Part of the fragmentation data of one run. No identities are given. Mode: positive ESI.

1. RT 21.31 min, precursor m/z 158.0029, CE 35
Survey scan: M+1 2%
over 25%:
117.0162 107.0425

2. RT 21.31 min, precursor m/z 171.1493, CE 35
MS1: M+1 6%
over 25%:
153.1014 130.1343
up to 25%:
143.0609 125.1036 135.0078 112.9463 93.0691 57.0729 141.0959 156.0124 139.1487 60.9795 123.9826 114.0420 81.0471 127.0329 91.9810

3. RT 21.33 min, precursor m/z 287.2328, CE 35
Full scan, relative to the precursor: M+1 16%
over 25%:
132.1606 200.0772
up to 25%:
228.2302 130.1545 201.1083 140.1515 186.1061 167.9845 270.3375 269.3057 229.1441 210.0018

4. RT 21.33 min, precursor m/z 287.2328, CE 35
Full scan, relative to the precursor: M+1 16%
over 25%:
241.2539 132.0952 200.0953 182.1412
up to 25%:
242.2842 228.1404 201.1909 130.0846 183.1626 126.1435 140.1537 229.1363 112.1337

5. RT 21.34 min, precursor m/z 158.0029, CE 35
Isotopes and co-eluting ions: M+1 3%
over 25%:
116.9942 107.0010

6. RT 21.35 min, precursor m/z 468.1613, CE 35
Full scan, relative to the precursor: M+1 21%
over 25%:
424.1481 380.2115
up to 25%:
320.2038 362.2426 406.2489

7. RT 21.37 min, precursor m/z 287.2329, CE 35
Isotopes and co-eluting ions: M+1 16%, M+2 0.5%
over 25%:
241.2223 132.0773 200.1332 182.1455 86.0962
up to 25%:
242.2927 228.1798 130.0882 201.0809 268.0081 269.0710

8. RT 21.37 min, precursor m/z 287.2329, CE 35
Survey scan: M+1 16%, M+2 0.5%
over 25%:
241.2429 200.1299 132.1144 242.2234 182.1772
up to 25%:
201.1976 130.0995 228.1649 183.2351 140.1284 229.2523 168.0408 141.1402

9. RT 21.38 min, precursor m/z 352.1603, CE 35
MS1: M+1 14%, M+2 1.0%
over 25%:
195.1095 249.1091 299.1639 281.0174 317.0878
up to 25%:
153.1082 177.1633 231.0767 189.0688 105.0928 316.2623 255.2617 266.0902 213.1677 286.9650 246.9697 135.1637 165.0786

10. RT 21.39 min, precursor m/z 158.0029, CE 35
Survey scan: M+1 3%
over 25%:
117.0108 107.0241

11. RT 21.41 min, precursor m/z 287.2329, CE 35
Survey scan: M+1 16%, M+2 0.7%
over 25%:
241.2198 200.0498 132.1355 182.1978
up to 25%:
242.2427 130.1235 269.0687 201.2202 186.1589 268.1816 183.2378 229.2381 97.1036

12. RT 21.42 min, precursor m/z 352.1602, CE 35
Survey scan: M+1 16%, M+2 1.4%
over 25%:
195.1355 299.0670 249.1613 316.8679 281.1443 153.1927
up to 25%:
177.1340 230.8934 189.1391 266.0640 255.0874 286.9433 213.1550 127.0813 316.2025 335.1261 165.0795 269.2023

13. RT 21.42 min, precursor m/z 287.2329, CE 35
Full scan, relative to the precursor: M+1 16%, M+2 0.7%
over 25%:
241.2748 200.0849 132.1252 242.2468 86.1180 201.2125
up to 25%:
130.0186 133.1205 228.1340 270.1116 229.1959 126.1658 140.1072 141.1498 258.3084 127.0475 246.9902 267.8561

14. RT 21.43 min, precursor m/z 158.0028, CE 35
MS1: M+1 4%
over 25%:
117.0235 107.0424

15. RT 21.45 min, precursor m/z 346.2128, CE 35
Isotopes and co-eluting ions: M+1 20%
over 25%:
259.1204 231.0809 159.1253 188.1170 185.1212 241.1639
up to 25%:
187.0740 242.1375 260.2358 130.0857 205.0944 287.1316 232.2417 189.2330 186.1161 300.2573 196.0500 243.1604

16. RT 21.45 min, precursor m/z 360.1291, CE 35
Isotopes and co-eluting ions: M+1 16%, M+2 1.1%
over 25%:
189.0104 231.0219 248.0931 307.0418 288.8708 265.9529 203.0324 325.0238 127.0192 161.1337 248.9158 230.1465
up to 25%:
185.0442 145.0676 212.0655 324.3729 213.1452 171.0500

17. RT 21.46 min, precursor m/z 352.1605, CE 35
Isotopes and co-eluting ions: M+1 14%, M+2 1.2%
over 25%:
195.1091 298.9534 249.1583 281.0981 316.8961
up to 25%:
153.1302 177.1472 230.8989 189.0970 105.1090 255.1376 266.0504 287.0345 213.0254 127.0860 165.1522 247.2827 269.1641

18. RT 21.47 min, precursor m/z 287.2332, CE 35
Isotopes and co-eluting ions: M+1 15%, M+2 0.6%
over 25%:
132.1595 200.2026 228.1652 259.1053
up to 25%:
269.1572 126.1633 97.0613 140.0531 186.1888 168.1439 188.0988 158.0083

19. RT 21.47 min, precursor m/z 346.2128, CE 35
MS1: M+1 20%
over 25%:
259.1060 231.1472 159.1308 188.1549 185.1251 241.1284 187.1792
up to 25%:
260.1394 242.1350 205.0609 132.1389 232.2112 130.1143 160.1768 287.0671 189.1536 186.1384 300.1910

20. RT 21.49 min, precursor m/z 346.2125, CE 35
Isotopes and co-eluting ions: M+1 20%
over 25%:
259.1483 231.1617 159.1065 188.1700 185.0744 241.1617 187.2018
up to 25%:
205.0511 260.1165 242.1656 132.1666 130.1712 232.2375 287.1679 300.1968 215.2187 199.2541 189.2192

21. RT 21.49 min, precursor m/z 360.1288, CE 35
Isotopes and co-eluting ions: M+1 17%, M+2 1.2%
over 25%:
189.1476 230.9294 307.0231 248.0352 288.9159 266.0618 324.8713 203.1700 126.9558 161.0961
up to 25%:
248.9288 230.1202 185.0884 144.9968 212.0987 108.1095 171.0780

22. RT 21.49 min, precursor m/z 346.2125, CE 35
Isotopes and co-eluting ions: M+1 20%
over 25%:
259.1541 231.1091 159.1166 188.1247 241.1781 185.1104
up to 25%:
187.1753 260.2435 132.1569 242.1800 205.0214 232.1713 130.0871 287.1514 186.2323 189.2103 300.2497 243.1090

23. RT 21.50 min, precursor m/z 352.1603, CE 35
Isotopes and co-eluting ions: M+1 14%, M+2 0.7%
over 25%:
195.0907 298.9228 248.9511 317.0261 281.1573 153.1899
up to 25%:
177.0932 231.0098 189.1157 266.0276 105.0039 254.9882 111.0714 286.7965 213.0934 316.3079 268.8181 127.0389

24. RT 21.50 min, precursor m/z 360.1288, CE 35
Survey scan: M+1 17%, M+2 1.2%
over 25%:
188.9986 248.0195 230.9304 249.0420 288.9663 231.9272 290.0514 265.9995 127.0612 306.9530 326.0550 190.1115 308.0815 161.0747 204.0580 203.0964 267.0693 325.1335

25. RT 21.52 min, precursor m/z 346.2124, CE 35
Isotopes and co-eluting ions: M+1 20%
over 25%:
259.0784 231.0729 159.1204 188.1320 241.1364 185.1118
up to 25%:
187.0942 242.1228 132.1093 205.1743 260.2560 232.0368 160.0567 287.0945 269.1715 199.2082 189.1562 300.1597

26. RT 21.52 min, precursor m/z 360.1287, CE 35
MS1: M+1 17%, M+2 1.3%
over 25%:
189.1066 230.8868 248.0652 289.0138 306.9799 266.1013 203.1180 324.9110 126.9686 161.1630
up to 25%:
249.0748 105.1041 185.0891 230.2032 145.0373 306.2638 212.0423 170.9780

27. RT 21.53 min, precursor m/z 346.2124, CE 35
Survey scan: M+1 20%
over 25%:
259.1461 231.1092 159.1550 188.1249 185.1245 241.1516 187.1672
up to 25%:
260.1109 205.0851 132.1636 242.1602 130.1339 232.1572 287.1082 160.1498 186.1705 189.1400 300.2072

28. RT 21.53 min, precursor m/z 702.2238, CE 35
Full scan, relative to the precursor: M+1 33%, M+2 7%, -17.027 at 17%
over 25%:
683.9567 599.1525 626.4484 529.9904 634.7814 682.8214 611.8271 531.2211 579.3433 693.9764 665.0801 661.0287 377.9557
up to 25%:
534.6246 640.1037 583.2230 569.4423 657.3702

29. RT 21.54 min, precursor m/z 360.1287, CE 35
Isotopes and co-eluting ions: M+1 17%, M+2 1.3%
over 25%:
189.0265 230.8750 248.9819 308.0244 265.9641 290.0335 126.9813 231.8618 306.9655 248.0765 203.0309 204.0779 288.9464 326.0302 190.0935 324.8988 161.1937 267.0847

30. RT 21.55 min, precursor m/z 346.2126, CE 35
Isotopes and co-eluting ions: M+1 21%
over 25%:
259.1262 231.1391 159.1189 188.0992 185.1118 241.1261
up to 25%:
187.1489 242.2217 132.1456 260.1513 130.1194 205.2075 232.2342 287.0853 160.1448 199.2351 300.2138 189.0804

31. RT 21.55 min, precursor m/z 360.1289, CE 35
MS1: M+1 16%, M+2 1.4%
over 25%:
189.0869 231.0004 248.0842 266.0556 289.1115 203.0740 307.0867 126.9408 324.9775 161.1104 249.0564
up to 25%:
230.1236 185.1103 105.0573 144.9934 324.3134 212.0748 207.0372

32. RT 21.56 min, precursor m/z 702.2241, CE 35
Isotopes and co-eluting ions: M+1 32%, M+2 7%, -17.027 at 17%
over 25%:
682.9974 659.3990 599.1309 359.8125 684.3376 679.3362 539.2570 358.7972 570.8825 665.7103
up to 25%:
532.3323 520.9870 414.1386 649.1801 666.3997 277.3322 581.2988 507.3568

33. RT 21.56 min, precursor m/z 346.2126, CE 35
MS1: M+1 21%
over 25%:
259.1274 231.0832 159.1286 188.1384 185.1513 187.1590 241.1232 242.1686
up to 25%:
260.2389 205.1121 132.1680 232.1905 130.1134 160.1556 287.0999 189.1740 243.2351 186.1658

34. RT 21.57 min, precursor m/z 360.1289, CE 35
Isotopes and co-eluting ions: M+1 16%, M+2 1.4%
over 25%:
189.0011 230.8401 248.1500 249.1076 265.9402 306.9933 126.9567 288.8979 324.9044 289.9893 161.1244 308.0867 203.0788 231.9695 325.9917 190.1476 267.0372 204.0568

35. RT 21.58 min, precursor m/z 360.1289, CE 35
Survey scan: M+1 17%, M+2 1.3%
over 25%:
189.1140 230.9404 248.1102 288.9101 306.9259 265.9902 324.9113 161.0492 127.0031 203.1031 230.2542 248.9660
up to 25%:
185.1082 145.1643 324.2953 289.9899 308.0699 212.1684

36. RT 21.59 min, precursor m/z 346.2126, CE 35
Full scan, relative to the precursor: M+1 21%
over 25%:
259.0759 231.1031 159.1362 188.1929 185.2110 241.1124 187.0606
up to 25%:
205.1678 132.0956 242.2025 287.1419 300.2577 199.2207 170.1139 146.0857 169.2001 195.1293 196.1848

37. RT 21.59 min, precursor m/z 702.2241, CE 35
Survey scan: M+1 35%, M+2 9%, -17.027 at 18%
over 25%:
683.4676 684.4809 681.1469 599.1394 415.2637 489.2513 552.4868 285.0530 485.4219 572.2322 620.5189 537.3579 414.0793
up to 25%:
551.3872 665.4097 581.1341 360.2314 628.4278

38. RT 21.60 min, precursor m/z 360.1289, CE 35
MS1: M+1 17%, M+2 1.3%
over 25%:
189.0705 230.9850 248.0928 307.9626 248.9889 290.1158 325.9560 232.0208 265.9857 126.9626 190.0328 204.2115 288.9944 306.9292 161.2076 324.8591 203.1704 105.0555

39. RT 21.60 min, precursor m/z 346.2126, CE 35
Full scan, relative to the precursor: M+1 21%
over 25%:
259.1265 231.1361 159.1508 188.1668 241.1515 185.1326 187.1575
up to 25%:
260.1781 242.1491 205.1134 132.1397 130.1536 232.1669 287.1094 189.1237 186.1137 199.2218 300.1758

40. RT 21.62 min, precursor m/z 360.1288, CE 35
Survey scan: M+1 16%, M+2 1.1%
over 25%:
189.0101 230.9040 306.9143 248.1160 266.0146 324.8200 126.9853 288.8862 203.0647 161.0849 248.9627
up to 25%:
185.0973 230.1257 145.0529 289.9666 212.0305 231.8880 307.8821

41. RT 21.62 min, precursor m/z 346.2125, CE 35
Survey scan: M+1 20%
over 25%:
259.2086 231.0954 159.1370 188.1275 241.1068 185.0892
up to 25%:
187.1976 205.1705 242.1497 130.1381 287.0925 199.2287 170.1060 300.0869 245.1514 146.0833 269.2068 196.2068

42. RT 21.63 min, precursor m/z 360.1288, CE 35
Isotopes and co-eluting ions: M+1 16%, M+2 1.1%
over 25%:
189.0429 230.9732 248.0768 249.0633 308.0432 289.0001 265.9987 324.8434 325.9960 127.0027 290.0971 190.1424 203.1569 161.1315 307.1320 232.0752 204.1820 162.0893

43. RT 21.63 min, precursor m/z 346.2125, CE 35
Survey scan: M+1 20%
over 25%:
259.1399 231.1167 159.1328 188.1435 185.0969 260.1726 241.1189 242.1512
up to 25%:
187.1531 132.1457 205.1413 232.1868 130.1307 186.2015 287.1314 243.2922 189.1631 300.1292

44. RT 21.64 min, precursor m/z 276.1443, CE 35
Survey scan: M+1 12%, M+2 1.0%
over 25%:
220.0326
up to 25%:
258.2029

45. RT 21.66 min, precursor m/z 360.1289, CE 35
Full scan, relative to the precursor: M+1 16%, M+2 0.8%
over 25%:
189.0600 230.9423 248.0586 307.0078 288.9099 265.9785 203.1612 126.9449 324.9251 161.1008 248.9656 230.2274
up to 25%:
185.1693 105.0809 145.0972 324.2213 212.1496 232.0031

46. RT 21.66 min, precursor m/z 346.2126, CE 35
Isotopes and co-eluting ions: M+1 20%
over 25%:
259.1181 231.0608 159.1173 188.1118 185.1696 241.1530 187.1400
up to 25%:
205.0996 242.1855 130.1362 287.1369 269.1689 300.2117 195.1011 110.1391 169.0679 170.0847 270.0102

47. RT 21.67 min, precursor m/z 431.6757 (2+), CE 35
over 25%:
422.6581 625.1179 220.1215
up to 25%:
423.3517 615.2672 468.1750 229.0698 616.2783 230.1343 313.2905 424.1292 581.3989

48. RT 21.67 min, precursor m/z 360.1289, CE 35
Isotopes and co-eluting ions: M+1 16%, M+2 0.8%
over 25%:
189.0348 290.0833 308.0558 325.9676 230.9250 231.9779 249.0748 190.0127 204.1611 248.0618 267.1351 126.9073 266.0410 342.9679 203.1313 162.1047 249.9453 128.0808

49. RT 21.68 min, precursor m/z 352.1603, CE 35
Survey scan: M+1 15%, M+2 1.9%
over 25%:
248.9486 316.8727 231.0865
up to 25%:
299.0319 105.1272 127.0615 316.0066 195.1409 213.0938 281.0339 265.9220 333.2455 145.0344 177.0488

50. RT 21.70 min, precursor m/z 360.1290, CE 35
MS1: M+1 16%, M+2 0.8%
over 25%:
189.0160 230.9331 306.9244 248.0336 289.0021 324.8461 265.9653 126.9796 203.0897 161.0988 248.9419
up to 25%:
230.1381 185.1373 105.1249 145.0228 212.0714 300.2993 341.2287

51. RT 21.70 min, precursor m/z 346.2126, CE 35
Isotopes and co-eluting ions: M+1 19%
over 25%:
259.1274 231.0689 159.1973 188.1882 241.1207 185.0584
up to 25%:
187.1773 132.1295 205.1068 242.1591 130.1419 287.1205 300.0923 198.9421 269.0931 327.9685 170.1189 169.1640

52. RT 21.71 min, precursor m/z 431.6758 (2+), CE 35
over 25%:
422.6443 625.1678
up to 25%:
220.0917 423.2971 615.2756 468.2675 616.1479 229.1078 313.1289 230.1732 424.0935 581.2248

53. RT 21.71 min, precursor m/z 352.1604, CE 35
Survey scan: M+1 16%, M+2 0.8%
over 25%:
248.7876 316.7874 231.1047
up to 25%:
299.0461 105.0856 127.0972 281.1160 195.2188 265.9710 213.0312 334.2610 255.1380

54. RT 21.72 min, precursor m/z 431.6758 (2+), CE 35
over 25%:
422.6941 423.3177 625.1315 220.1336
up to 25%:
626.2493 615.1981 230.0612 616.2078 468.1480 425.0043 229.0788 313.3007 221.2389 581.3416

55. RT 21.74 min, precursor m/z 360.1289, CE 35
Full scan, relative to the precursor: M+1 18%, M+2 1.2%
over 25%:
189.1107 230.8827 306.9374 248.0856 288.9906 324.9927 203.1532 266.0500 127.0106 161.0870 248.9547
up to 25%:
230.1179 105.0784 341.1930 185.1421 145.0072 300.1698 343.0318

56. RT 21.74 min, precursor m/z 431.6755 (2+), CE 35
over 25%:
422.5969 625.1064
up to 25%:
220.1008 423.3507 615.2449 616.2743 229.1219 468.2675 230.1923 313.1973 581.4428 424.1784

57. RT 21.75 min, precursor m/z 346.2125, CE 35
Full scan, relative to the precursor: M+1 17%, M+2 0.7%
over 25%:
259.1430 231.1247 159.1877 188.2377
up to 25%:
241.1593 185.1425 205.0666 187.1814 242.1073 328.2370 130.1533 287.1816 269.2483 300.2175 160.2066 283.1105 146.1130 195.1099

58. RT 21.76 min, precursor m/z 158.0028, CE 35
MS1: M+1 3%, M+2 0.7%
over 25%:
117.0553 107.0329

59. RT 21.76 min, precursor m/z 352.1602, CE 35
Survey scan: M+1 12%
over 25%:
249.0571 317.0078 231.0587 248.2809
up to 25%:
298.9464 105.1273 316.3734 127.0188 213.1551 281.1066 195.1963 342.8658 333.2357 311.6808 334.9435 266.1295 307.2895 310.9597

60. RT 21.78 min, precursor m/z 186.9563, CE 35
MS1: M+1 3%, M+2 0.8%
over 25%:
145.9484 115.0629
up to 25%:
124.9765 142.9999 97.0277 169.0817 128.9791 163.8741 146.9710 142.0655 168.0175 88.0692 145.0841 109.1115 170.1390 126.0260 143.9852

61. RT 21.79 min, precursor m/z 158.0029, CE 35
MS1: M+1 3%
over 25%:
117.0188 107.0034

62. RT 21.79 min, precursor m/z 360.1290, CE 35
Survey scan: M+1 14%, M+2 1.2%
over 25%:
189.1123 288.9430 306.9429 265.9752 248.1333 203.0282 127.0675 325.0505 161.1527 231.1489 300.1596 248.9252 342.0078
up to 25%:
145.0859 185.1624 244.2487 324.3826 301.3545

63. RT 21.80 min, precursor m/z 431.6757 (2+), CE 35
over 25%:
422.7084 625.1360
up to 25%:
220.2396 615.2433 616.4393 423.8026 413.2252 230.1587 408.8197 581.3274 313.1970 229.0954 387.2308

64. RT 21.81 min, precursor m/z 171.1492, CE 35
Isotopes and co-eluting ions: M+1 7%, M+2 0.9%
over 25%:
89.1100
up to 25%:
153.0074 154.1686 130.1411 136.1483 143.1234 77.0457 135.1666

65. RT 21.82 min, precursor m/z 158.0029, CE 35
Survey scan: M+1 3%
over 25%:
117.0067 97.0633 107.1211
up to 25%:
139.1067 115.0376 118.0854 128.9693 95.0718 111.1021

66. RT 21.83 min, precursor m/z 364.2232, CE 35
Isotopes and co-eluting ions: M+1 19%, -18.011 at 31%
over 25%:
146.0853 174.2023 173.2030
up to 25%:
192.1770 191.0210 212.1651 346.1543 209.2278 354.8973 132.1770 163.2061 229.2682 287.1932 184.0750 277.3000 305.1655 320.2261 318.1687

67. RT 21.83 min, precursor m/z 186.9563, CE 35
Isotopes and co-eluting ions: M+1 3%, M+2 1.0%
over 25%:
145.9150 114.9792 124.9955
up to 25%:
142.9563 97.0238 129.0181 163.9234 169.0619 88.0841

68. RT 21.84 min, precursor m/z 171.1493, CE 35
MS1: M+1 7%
over 25%:
89.1255
up to 25%:
153.1438 72.0946 154.1259 130.1225 143.1032 136.1401

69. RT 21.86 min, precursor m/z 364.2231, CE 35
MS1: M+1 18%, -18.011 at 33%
over 25%:
146.0765 174.1221
up to 25%:
192.1480 147.1058 346.3462 191.0544 212.1373 345.3012 347.2323 120.0994 163.0855 132.1673 331.0894 229.0602 355.6769 184.1142 209.1331 305.2497

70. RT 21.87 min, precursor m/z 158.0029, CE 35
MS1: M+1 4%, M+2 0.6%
over 25%:
117.0311 107.0242

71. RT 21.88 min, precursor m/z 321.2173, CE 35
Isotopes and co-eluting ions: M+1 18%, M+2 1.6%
over 25%:
120.0973 166.1722 234.1384 146.1429
up to 25%:
192.1453 216.2440 262.2293 275.3230 303.1296 164.1735 171.1669

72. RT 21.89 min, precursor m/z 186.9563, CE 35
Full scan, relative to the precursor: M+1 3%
over 25%:
145.9667 114.9959 125.0440
up to 25%:
142.8998 163.9802 129.0570 169.1897 88.1091

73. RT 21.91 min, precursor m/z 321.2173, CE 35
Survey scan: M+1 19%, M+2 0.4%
over 25%:
120.1110 166.0945 234.1107 146.1397
up to 25%:
192.1038 216.1201 275.1824 262.0998 121.1394 235.1727 163.8873 303.2162 301.9301 193.0525 103.1259 311.9691 276.1629 217.1623

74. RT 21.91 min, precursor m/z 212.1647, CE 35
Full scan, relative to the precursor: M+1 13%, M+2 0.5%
over 25%:
194.1343 110.1491 159.1844
up to 25%:
135.1307 177.1729 176.2028 81.1037 93.1258 131.1443 117.1062 98.1298 195.1823 150.1650 96.1090

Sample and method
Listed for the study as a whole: Physcomitrium patens, blank sample
Instrument: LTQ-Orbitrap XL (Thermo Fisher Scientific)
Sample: organism: Physcomitrium patens; strain: Gransden; tissue: gametophore
Dataset: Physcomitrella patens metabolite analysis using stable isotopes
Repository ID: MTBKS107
